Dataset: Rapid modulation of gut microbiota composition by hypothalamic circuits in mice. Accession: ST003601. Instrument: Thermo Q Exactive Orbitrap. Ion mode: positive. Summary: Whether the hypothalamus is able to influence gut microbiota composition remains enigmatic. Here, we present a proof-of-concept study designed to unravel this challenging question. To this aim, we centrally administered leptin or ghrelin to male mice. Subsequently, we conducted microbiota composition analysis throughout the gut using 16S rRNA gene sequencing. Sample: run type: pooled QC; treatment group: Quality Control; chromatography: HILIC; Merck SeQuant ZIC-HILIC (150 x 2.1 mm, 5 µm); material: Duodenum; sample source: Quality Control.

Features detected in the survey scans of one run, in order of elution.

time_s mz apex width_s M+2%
9 79.990 3.2e5 13 -
13 744.552 2.9e4 45 -
16 137.046 5.5e5 13 -
16 82.053 8.1e4 13 -
16 225.959 5.0e4 45 -
16 433.283 3.5e4 62 -
16 215.125 3.0e4 36 -
16 83.045 2.5e4 29 -
19 105.042 9.7e5 46 -
19 82.048 7.0e5 20 -
19 61.040 1.9e5 25 -
19 83.080 1.6e5 26 -
22 95.063 4.3e4 32 -
22 87.055 3.1e4 49 -
26 60.081 2.3e5 20 -
26 62.060 1.4e5 29 -
29 96.064 4.0e5 125 -
29 79.990 3.7e5 32 -
29 130.050 1.2e5 16 -
29 95.064 5.1e4 39 -
32 64.016 8.0e5 46 -
32 83.081 1.7e5 32 -
32 96.057 5.7e4 38 -
32 81.048 4.2e4 39 -
39 94.053 4.0e5 50 -
39 81.050 2.3e4 26 -
42 88.076 4.6e5 19 -
42 66.034 1.6e5 315 -
45 137.046 5.2e5 29 -
45 95.057 6.3e4 49 -
45 502.498 4.2e4 164 -
45 160.133 4.1e4 49 -
45 95.036 2.3e4 29 -
48 83.058 4.2e5 53 -
55 520.508 9.1e5 13 -
55 372.310 6.5e5 14 -
55 369.351 4.7e5 13 -
55 95.085 1.9e5 23 -
58 353.268 8.4e5 10 -
58 324.289 6.8e5 17 -
58 139.112 5.2e5 10 -
58 105.070 5.2e5 17 -
58 171.149 4.6e5 40 -
58 99.080 4.0e5 10 -
58 210.112 4.0e5 17 -
58 179.064 3.4e5 14 -
58 194.118 2.7e5 17 -
58 83.081 2.7e5 17 -
58 300.289 2.0e5 24 -
58 294.227 1.9e5 37 -
58 214.180 1.4e5 10 -
58 200.164 1.1e5 20 -
58 83.049 8.2e4 14 -
58 277.200 6.7e4 30 -
58 336.311 6.2e4 17 -
58 171.138 5.8e4 20 -
58 222.134 5.2e4 23 -
62 84.057 7.8e5 69 -
62 60.045 7.8e5 20 -
62 137.046 6.9e5 17 -
62 226.144 5.4e5 10 -
62 83.058 4.9e5 33 -
62 130.050 4.3e5 14 -
62 212.128 3.8e5 14 -
62 61.040 2.9e5 138 -
62 83.040 2.4e5 46 -
62 126.091 1.6e5 53 -
62 110.020 1.5e5 17 -
62 144.065 1.4e5 14 -
62 520.332 1.3e5 24 -
62 209.138 1.1e5 37 -
62 226.165 9.6e4 50 -
62 110.060 8.2e4 76 -
62 171.076 7.3e4 17 -
62 222.149 5.3e4 89 -
62 186.149 4.7e4 37 -
62 564.358 4.5e4 69 -
62 192.102 4.2e4 37 -
65 181.133 8.3e4 27 -
65 314.207 5.8e4 13 -
65 250.180 4.9e4 20 -
69 136.112 3.4e5 17 -
69 215.139 2.2e5 13 -
69 201.123 2.1e5 13 -
69 192.138 1.1e5 13 -
69 216.196 6.6e4 24 -
69 234.149 4.8e4 13 -
72 150.091 1.3e5 13 -
72 296.135 8.3e4 13 -
72 192.175 6.0e4 13 -
72 170.096 4.4e4 180 -
72 165.102 3.1e4 20 -
75 244.190 1.1e6 13 -
75 88.039 1.1e6 27 -
75 88.076 4.8e5 30 -
75 71.060 3.4e5 10 -
75 123.085 2.9e5 17 -
75 516.299 2.8e5 17 -
75 114.091 2.6e5 27 -
75 174.128 2.5e5 27 -
